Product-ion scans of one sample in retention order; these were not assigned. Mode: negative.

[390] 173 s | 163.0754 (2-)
Large | 148.0519
Small | 77.7447 77.7672 77.7779 121.0287 121.0505 121.4685 121.4949 121.5149 147.0440 163.0755

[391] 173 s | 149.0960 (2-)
Large | 149.0961
Small | 59.8910 63.5954 74.9897 77.7114 77.7250 77.7331 77.7383 77.7469 77.7660 77.7760 77.7820 77.7864 80.5880 105.2231 121.4048 121.4323 121.4492 121.4599 121.4645 121.4754 121.4914 121.5012 121.5124 121.5231 121.5334 121.5435 133.0643

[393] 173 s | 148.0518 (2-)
Large | 77.7481 77.7663 77.7794 121.0282 121.4495 121.4696 121.5172 148.0518
Small | 55.8916 57.0049 71.3806 77.7219 77.7325 77.7375 77.7717 93.0331 93.4901 99.5332 104.6090 121.4288 121.4802 121.4909 121.5012 121.5330 121.5416 121.5846 123.9177 163.6444

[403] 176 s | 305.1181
Large | 93.0334 199.0755 211.0757 305.1180
Small | 125.8725 211.0986

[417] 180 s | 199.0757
Large | 93.0333 199.0757
Small | 77.7349 77.7436 77.7645 77.7700 77.7763 77.7813 121.4525 121.4716 121.4879 121.4987 121.5106 121.5220 121.5338

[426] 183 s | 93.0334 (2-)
Large | 93.0334
Small | 52.1380 58.8600 65.0383 75.5627 76.9865 77.7230 77.7323 77.7415 77.7457 77.7555 77.7630 77.7672 77.7743 77.7787 77.7856 80.0822 80.1559 90.8337 113.2020

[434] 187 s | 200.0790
Large | 93.0333 94.0367 200.0791
Small | 63.0513 116.9547

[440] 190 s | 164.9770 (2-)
Large | 78.9579 164.9770
Small | 62.9628 77.7690 121.5174 130.9892 149.0082

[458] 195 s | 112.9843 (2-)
Large | 68.9946
Small | 112.9842

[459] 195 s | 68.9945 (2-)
Large | 68.9946
Small | 77.7361 77.7452 77.7668 77.7729 77.7742 77.7788

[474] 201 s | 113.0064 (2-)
Large | 68.9946
Small | 77.7666 121.5146

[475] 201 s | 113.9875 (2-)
Large | 68.9946 69.9980 77.7451 77.7690 77.7784 121.4550 121.4800 121.4936 121.5139 121.5250
Small | 56.4233 60.9598 63.6114 77.7119 77.7251 77.7380 77.7641 113.9880 121.4692 121.5033 121.5348 121.5434

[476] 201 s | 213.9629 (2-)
Large | 57.9745 134.0058 213.9632
Small | 59.4202 72.5212 77.7229 77.7319 77.7368 77.7411 77.7450 77.7654 77.7764 77.8002 79.0803 121.4257 121.4436 121.4525 121.4687 121.4873 121.4965 121.5077 121.5187 121.5275 121.5402 133.9814 150.0008 160.6987 221.2466

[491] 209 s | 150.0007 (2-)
Large | 150.0008
Small | 77.7243 77.7333 77.7382 77.7424 77.7475 77.7516 77.7614 77.7686 77.7730 77.7798 77.7845 82.5776 92.6238 93.4883 121.4022 121.4325 121.4505 121.4675 121.4782 121.4872 121.4962 121.5046 121.5191 121.5280 121.5408 121.5502 122.0057

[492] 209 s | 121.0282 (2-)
Large | 121.0283
Small | 63.3101 77.7109 77.7219 77.7322 77.7364 77.7423 77.7475 77.7511 77.7592 77.7657 77.7741 77.7791 91.0172 92.0256 93.0332 93.4894 108.0203

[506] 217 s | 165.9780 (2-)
Large | 134.0058 165.9781
Small | 57.9744 63.9434 77.7204 77.7313 77.7424 77.7478 77.7674 77.7756 77.7809 77.7895 79.9562 80.9641 93.4913 102.0335 121.4247 121.4459 121.4671 121.4782 121.4891 121.4998 121.5163 121.5326 121.5421 121.5595

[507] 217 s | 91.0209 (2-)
Large | 59.9661 74.9896 93.0001
Small | 50.0025 75.9610 77.7356 77.7468 77.7583 77.7630 77.7660 77.7715 77.7794 91.0209

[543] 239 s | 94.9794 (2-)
Large | 76.9688 94.9793
Small | 77.7440 77.7689 77.7799

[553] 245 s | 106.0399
Large | 64.0180 65.0132 106.0398
Small | 95.0982

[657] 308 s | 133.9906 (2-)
Large | 80.9640
Small | 69.6023 73.9725 77.7146 77.7236 77.7320 77.7370 77.7450 77.7504 77.7587 77.7699 77.7804 77.7918 79.9559 93.4874 121.4490 121.4585 121.4759 121.5015 121.5229 121.5439 133.9906

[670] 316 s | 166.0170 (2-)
Large | 79.9562 166.0170
Small | 77.7338 77.7438 77.7680 77.7801 80.9640 121.4724 121.4921 121.5166 121.5423

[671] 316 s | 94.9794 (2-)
Large | 76.9689 94.9794
Small | 77.7426 77.7678 77.7810

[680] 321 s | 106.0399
Large | 65.0133 106.0399
Small | 58.9450 64.0181

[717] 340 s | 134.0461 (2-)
Large | 107.0350 134.0460
Small | 61.8582 65.0132 77.7228 77.7315 77.7412 77.7461 77.7549 77.7625 77.7670 77.7741 77.7787 77.7859 77.7907 92.0242 93.4848 97.6728 108.9688 121.4321 121.4523 121.4692 121.4880 121.4983 121.5109 121.5216 121.5350 121.5434

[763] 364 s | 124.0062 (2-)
Large | 79.9562 124.0061
Small | 77.7233 77.7309 77.7353 77.7418 77.7476 77.7539 77.7590 77.7674 77.7771 80.9638 121.4475 121.4713 121.4937 121.5030 121.5110 121.5221 121.5393

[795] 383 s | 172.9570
Large | 154.9462
Small | 76.9688 172.9566

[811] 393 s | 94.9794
Large | 76.9689 94.9794

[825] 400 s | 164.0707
Large | 72.0079 147.0440 164.0707
Small | 91.0540 120.0443

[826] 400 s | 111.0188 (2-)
Large | 77.7348 77.7428 77.7679 77.7785 111.0186 121.4488 121.4651 121.4758 121.4918 121.5132 121.5248 121.5344
Small | 70.1780 77.7212 77.7485 77.7572 77.7632 77.7740 77.7897 86.9740 121.5029 121.5436

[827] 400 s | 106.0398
Large | 65.0133 106.0398
Small | 64.0180 87.9244 98.0105

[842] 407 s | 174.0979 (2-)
Large | 75.0117 156.0742 174.0980
Small | 77.7186 77.7302 77.7425 77.7487 77.7550 77.7642 77.7695 77.7741 77.7790 93.4900 121.4430 121.4681 121.4759 121.4817 121.4908 121.5094 121.5194 121.5384 155.0710 155.9457 188.6139

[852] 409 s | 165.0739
Large | 72.0079 148.0474 165.0740
Small | 73.0110 121.0478 147.0443

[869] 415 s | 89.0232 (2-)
Large | 77.7413 77.7467 77.7678 77.7765 89.0233
Small | 63.1851 77.0679 77.6924 77.7111 77.7232 77.7298 77.7350 77.7626 77.7812 77.7909 87.1424 93.4836

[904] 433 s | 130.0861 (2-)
Large | 77.7413 77.7656 121.4476 121.4889 121.5115 130.0860
Small | 57.5741 67.5995 77.7200 77.7287 77.7335 77.7605 77.7764 77.7871 105.4251 121.4625 121.4734 121.5305

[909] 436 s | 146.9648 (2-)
Large | 61.9871 121.4679
Small | 58.2448 77.7064 77.7185 77.7296 77.7363 77.7404 77.7462 77.7520 77.7573 77.7659 77.7744 77.7790 91.3965 100.4986 121.4244 121.4467 121.4813 121.4900 121.5069 121.5181 121.5343

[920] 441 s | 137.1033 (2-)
Large | 77.7312 77.7414 77.7655 77.7788 121.4483 121.4691 121.4893 121.5153 137.1033
Small | 51.6780 52.6411 77.2498 77.7207 77.7468 77.7697 77.7732 77.7867 109.5280 120.5434 121.4261 121.4987 121.5206 121.5243 121.5310 121.5411 121.5575 149.5089

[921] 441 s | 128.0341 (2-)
Large | 77.7291 77.7422 77.7628 77.7741 121.4488 121.4647 121.4924 121.5146 121.5356 128.0341
Small | 60.2457 64.7971 68.8642 77.7203 77.7383 77.7514 77.7681 77.7793 77.7857 86.9734 121.4395 121.4750 121.4824

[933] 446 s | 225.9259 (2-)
Large | 61.9871 77.7421 77.7661 121.4728 121.5196 225.9258
Small | 58.7761 66.5594 77.7216 77.7291 77.7346 77.7476 77.7551 77.7764 77.7879 88.1973 93.4875 119.5889 121.4467 121.4560 121.4880 121.4982 121.5089 121.5389 121.5605 212.8835 212.9036 218.3644

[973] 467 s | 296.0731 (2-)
Large | 61.9871 77.7340 77.7443 77.7502 77.7681 77.7812 121.4514 121.4706 121.4823 121.5021 121.5168 121.5426 211.4079
Small | 50.0380 77.7234 77.7402 77.7602 77.7737 81.8418 86.9702 89.1186 113.9578 121.4296 121.4421 121.4624 121.5280 211.4320 301.8524

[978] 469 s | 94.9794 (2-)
Large | 76.9689 94.9794
Small | 77.7475

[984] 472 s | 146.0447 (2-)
Large | 74.0235 77.7349 77.7466 77.7622 77.7676 77.7763 84.0441 98.0234 116.0339 121.4533 121.4653 121.4759 121.4981 121.5053 121.5164 121.5337
Small | 57.0334 63.6199 77.7229 77.7302 77.7815 85.4587 104.0341 121.4287 121.4430 121.5432 128.9514 146.0444

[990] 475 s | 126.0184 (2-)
Large | 77.7457 82.0286 121.4707 121.5223
Small | 53.9378 77.7136 77.7230 77.7279 77.7372 77.7512 77.7664 77.7719 77.7834 77.8022 93.2451 108.7675 111.4850 121.4539 121.4821 121.4995 121.5441 126.0181

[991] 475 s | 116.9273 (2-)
Large | 99.9245 116.9271
Small | 77.7127 77.7223 77.7267 77.7360 77.7443 77.7704 77.7749 77.7816 77.8052 93.4853 102.6486 121.4506 121.4784 121.4951 121.5174 121.5273 121.5393 121.5484

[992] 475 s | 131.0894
Large | 77.7253 77.7346 77.7398 77.7475 77.7526 77.7676 77.7730 77.7777 121.4543 121.4700 121.4811 121.4985 121.5072 121.5198 121.5295 121.5412 131.0896

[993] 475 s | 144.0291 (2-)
Large | 77.7238 77.7332 77.7382 77.7467 77.7517 77.7565 77.7612 77.7676 77.7728 77.7790 82.0286 99.9245 121.4539 121.4708 121.4813 121.4904 121.4995 121.5077 121.5224 121.5310 121.5446 126.0185
Small | 53.8891 54.0116 66.7165 77.7839 93.4874 121.4261

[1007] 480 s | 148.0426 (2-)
Large | 77.7219 77.7324 77.7374 77.7431 77.7483 77.7634 77.7683 77.7760 77.7811 93.4860 121.4263 121.4480 121.4572 121.4683 121.4792 121.4902 121.4998 121.5096 121.5173 121.5323 121.5426 124.9797
Small | 62.1268 88.4998

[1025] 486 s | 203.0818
Large | 72.0079 74.0236 116.0493 142.0648 159.0919 203.0819
Small | 87.0551 115.0883 130.0647 159.0407 186.0554

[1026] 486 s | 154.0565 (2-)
Large | 50.4684 56.9079 70.1458 77.7114 77.7237 77.7353 77.7459 77.7671 77.7727 77.7815 77.7912 86.9712 105.0495 108.1427 121.4309 121.4540 121.4761 121.4990 121.5158 121.5268 121.5437 121.5630 125.8939 134.0521 135.2306 154.0562
Small | 77.5800 77.7968

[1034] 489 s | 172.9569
Large | 154.9463
Small | 76.9688 172.9570

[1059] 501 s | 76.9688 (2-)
Large | 76.9688 94.9794
Small | 59.9661 61.8761 85.7230

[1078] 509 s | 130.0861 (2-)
Large | 77.7387 77.7469 77.7651 77.7719 77.7758 77.7825 121.4494 121.4764 121.5022 121.5108 121.5240 121.5327 121.5441 130.0862
Small | 58.4098 62.3670 63.7415 67.3203 77.7257 77.7333 77.7515 77.8051 79.2755 93.4819 113.7993 121.4334 121.4600 121.5536

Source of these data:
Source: Homo sapiens
Acquired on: Thermo Q Exactive HF hybrid Orbitrap
Treatment: DON (6-diazo-5-oxo-L-norleucine)
Material: cultured PDAC cells
This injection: chromatography: HILIC; WatersTM CSH-C18 (2.1 x100 mm, 1.7 μm)
Study: Targeting Pancreatic Cancer Metabolic Dependencies through Glutamine Antagonism (Lipidomics-human)
Accession: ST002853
